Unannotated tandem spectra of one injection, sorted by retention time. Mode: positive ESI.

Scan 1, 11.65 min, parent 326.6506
(111.991,5)
(176.039,6)
(186.240,100)
(187.085,6)
(199.176,4)
(244.147,5)
(257.210,5)
(271.897,5)
(284.222,12)
(297.147,5)
(304.762,5)
(307.236,13)
(310.119,4)
(316.245,5)

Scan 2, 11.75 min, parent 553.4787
(233.045,26)
(234.052,2)
(343.186,100)
(344.182,18)
(345.199,2)
(371.187,1)
(535.406,1)
(536.340,1)
(537.350,1)

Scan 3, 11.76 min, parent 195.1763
(131.082,41)
(158.953,16)
(174.147,99)
(175.027,100)

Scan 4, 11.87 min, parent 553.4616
(278.017,7)
(296.061,6)
(327.180,4)
(343.178,15)
(370.295,3)
(371.280,5)
(509.276,3)
(511.311,3)
(516.218,4)
(534.315,100)
(535.286,30)
(536.337,9)
(537.071,5)
(537.314,3)

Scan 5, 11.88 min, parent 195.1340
(106.990,27)
(128.991,29)
(137.085,24)
(151.052,31)
(161.017,100)
(164.834,39)
(165.125,20)
(165.991,31)
(175.013,66)

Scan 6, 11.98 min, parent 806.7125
(266.100,10)
(284.125,7)
(384.177,73)
(385.184,14)
(386.174,4)
(402.145,5)
(545.225,37)
(546.173,9)
(645.249,100)
(646.226,32)
(647.296,6)
(786.468,15)
(787.469,9)
(788.457,9)

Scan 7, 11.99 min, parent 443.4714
(232.161,14)
(259.161,8)
(296.090,11)
(361.186,8)
(368.350,10)
(384.327,7)
(397.307,15)
(407.237,16)
(408.324,14)
(409.083,8)
(424.357,75)
(425.285,100)
(426.313,42)
(427.251,13)

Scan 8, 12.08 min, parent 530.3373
(281.216,9)
(295.102,11)
(305.264,11)
(314.140,9)
(323.196,35)
(422.223,7)
(448.206,11)
(462.200,100)
(463.195,29)
(495.238,12)
(511.278,7)
(512.278,66)
(513.218,50)
(514.257,12)

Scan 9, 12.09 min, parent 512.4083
(295.160,19)
(305.223,31)
(323.201,100)
(324.165,19)
(335.249,19)
(336.172,13)
(404.172,24)
(406.266,21)
(467.241,14)
(484.309,18)
(493.408,11)
(494.281,34)
(495.204,27)
(496.418,19)

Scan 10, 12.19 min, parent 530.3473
(281.161,23)
(295.239,14)
(305.211,16)
(314.143,16)
(321.243,22)
(323.221,45)
(422.266,13)
(447.257,21)
(462.211,100)
(463.212,22)
(495.245,17)
(511.274,27)
(512.286,81)
(513.271,81)

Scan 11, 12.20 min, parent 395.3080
(185.117,13)
(227.109,10)
(251.143,37)
(252.199,9)
(269.188,41)
(271.151,15)
(293.180,35)
(307.227,25)
(311.202,92)
(325.184,12)
(337.200,10)
(375.298,14)
(377.292,100)
(378.264,24)

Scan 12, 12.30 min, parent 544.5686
(279.199,10)
(281.171,14)
(375.179,14)
(376.174,10)
(392.220,11)
(393.207,14)
(420.195,22)
(436.128,10)
(438.167,11)
(508.206,25)
(509.199,26)
(526.262,100)
(527.214,46)
(528.186,10)

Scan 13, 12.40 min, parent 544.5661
(281.161,21)
(375.190,27)
(392.225,12)
(420.240,31)
(421.190,16)
(436.195,13)
(438.128,13)
(499.282,12)
(508.236,30)
(509.232,29)
(510.175,13)
(526.203,100)
(527.236,63)
(528.218,14)

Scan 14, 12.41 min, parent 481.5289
(336.209,2)
(355.192,100)
(356.153,18)
(357.246,2)
(369.181,2)
(377.334,2)
(407.148,2)
(409.957,1)
(423.217,1)
(435.152,2)
(451.309,1)
(453.324,16)
(463.217,8)
(464.177,3)

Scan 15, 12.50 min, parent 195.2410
(109.084,14)
(135.012,1)
(151.084,5)
(165.092,100)
(175.209,25)
(178.145,9)
(179.080,4)

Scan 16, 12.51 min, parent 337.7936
(170.984,23)
(184.973,31)
(189.002,28)
(199.026,15)
(208.988,20)
(212.984,13)
(224.984,54)
(226.978,13)
(229.023,11)
(239.008,52)
(240.997,13)
(252.999,16)
(303.075,15)
(321.216,100)

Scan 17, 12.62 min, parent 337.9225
(170.986,43)
(184.984,36)
(188.983,37)
(198.989,31)
(209.013,20)
(210.992,17)
(224.989,89)
(226.902,20)
(239.031,100)
(240.010,19)
(253.027,34)
(278.988,20)
(281.048,21)
(321.204,45)

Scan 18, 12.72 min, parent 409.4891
(190.076,30)
(201.113,18)
(211.142,21)
(227.129,21)
(229.138,100)
(267.136,52)
(283.178,68)
(285.153,28)
(307.162,20)
(339.228,39)
(351.257,19)
(391.277,90)
(392.302,28)
(393.259,30)

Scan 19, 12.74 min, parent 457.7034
(201.078,7)
(212.243,24)
(245.094,12)
(247.130,14)
(366.418,100)
(367.432,23)
(384.321,12)
(413.248,16)
(421.236,20)
(422.235,8)
(438.355,72)
(439.264,44)
(440.279,20)
(441.294,9)

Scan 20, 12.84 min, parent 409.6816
(201.109,12)
(227.118,13)
(249.156,18)
(265.146,16)
(267.145,51)
(268.189,13)
(283.148,34)
(284.132,100)
(285.155,76)
(286.145,11)
(351.219,12)
(365.274,23)
(391.226,48)
(392.278,17)

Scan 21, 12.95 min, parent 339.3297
(149.139,5)
(185.169,5)
(191.146,5)
(199.194,5)
(209.172,5)
(213.155,7)
(227.177,6)
(241.204,9)
(255.226,10)
(269.230,9)
(303.300,34)
(304.317,7)
(321.309,100)
(322.311,17)

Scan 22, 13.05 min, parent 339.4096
(135.096,4)
(167.171,4)
(177.153,3)
(185.138,5)
(191.191,8)
(199.138,3)
(205.161,5)
(227.087,7)
(241.149,7)
(255.180,11)
(303.267,35)
(304.286,3)
(321.310,100)
(322.283,4)

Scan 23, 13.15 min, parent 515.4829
(142.896,2)
(347.235,4)
(348.360,3)
(391.435,3)
(395.313,100)
(396.345,17)
(397.336,3)
(411.252,4)
(435.266,30)
(436.309,7)
(437.264,3)
(456.147,2)
(485.241,2)
(499.210,3)

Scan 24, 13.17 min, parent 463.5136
(226.132,5)
(251.022,5)
(264.191,4)
(351.261,6)
(355.200,100)
(356.213,19)
(413.190,5)
(418.407,7)
(419.201,4)
(426.217,4)
(444.369,8)
(445.242,14)
(446.262,9)
(453.727,5)

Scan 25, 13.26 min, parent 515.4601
(256.248,4)
(257.223,2)
(284.256,4)
(347.356,5)
(349.122,4)
(395.284,100)
(396.317,17)
(397.321,3)
(435.247,22)
(436.296,5)
(496.381,5)
(497.449,3)
(498.333,3)
(499.487,3)

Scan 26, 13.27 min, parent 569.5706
(233.069,24)
(287.084,72)
(288.172,18)
(289.067,30)
(291.038,15)
(491.225,100)
(525.348,47)
(528.052,27)
(538.328,22)
(550.398,28)
(551.197,15)
(551.410,16)
(552.358,78)
(553.308,15)

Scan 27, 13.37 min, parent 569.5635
(287.129,16)
(388.261,5)
(388.749,4)
(489.235,4)
(491.232,71)
(525.273,100)
(526.294,11)
(549.294,9)
(550.343,6)
(550.491,4)
(550.917,4)
(551.401,8)
(552.403,10)
(553.274,4)

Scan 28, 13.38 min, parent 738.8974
(236.125,18)
(456.378,100)
(457.366,24)
(458.389,3)
(474.356,47)
(475.359,11)
(480.423,2)
(482.372,46)
(483.358,14)
(484.427,4)
(500.369,14)
(501.387,4)
(691.243,4)
(721.453,3)

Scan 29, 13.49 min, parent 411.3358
(190.077,47)
(267.153,57)
(269.126,32)
(283.176,64)
(284.140,47)
(285.123,56)
(287.150,73)
(289.118,30)
(315.230,36)
(341.217,38)
(353.265,71)
(391.262,29)
(393.255,100)
(394.310,29)

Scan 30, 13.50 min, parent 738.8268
(236.119,16)
(456.374,100)
(457.352,24)
(458.378,4)
(474.382,43)
(475.345,12)
(476.336,2)
(480.398,3)
(482.344,41)
(483.350,17)
(484.320,4)
(500.318,14)
(501.361,2)
(693.363,3)

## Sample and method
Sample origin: Fungi
MS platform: amaZon X
Preparation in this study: Crude extracts of fungal strains in pure culture analysed by UPLC-ESI-MS/MS on an amaZon X ion trap.
Setting: root endosphere isolate
Material: crude extract of pure fungal culture
Method: UPLC-ESI-MS/MS, amaZon X
Project: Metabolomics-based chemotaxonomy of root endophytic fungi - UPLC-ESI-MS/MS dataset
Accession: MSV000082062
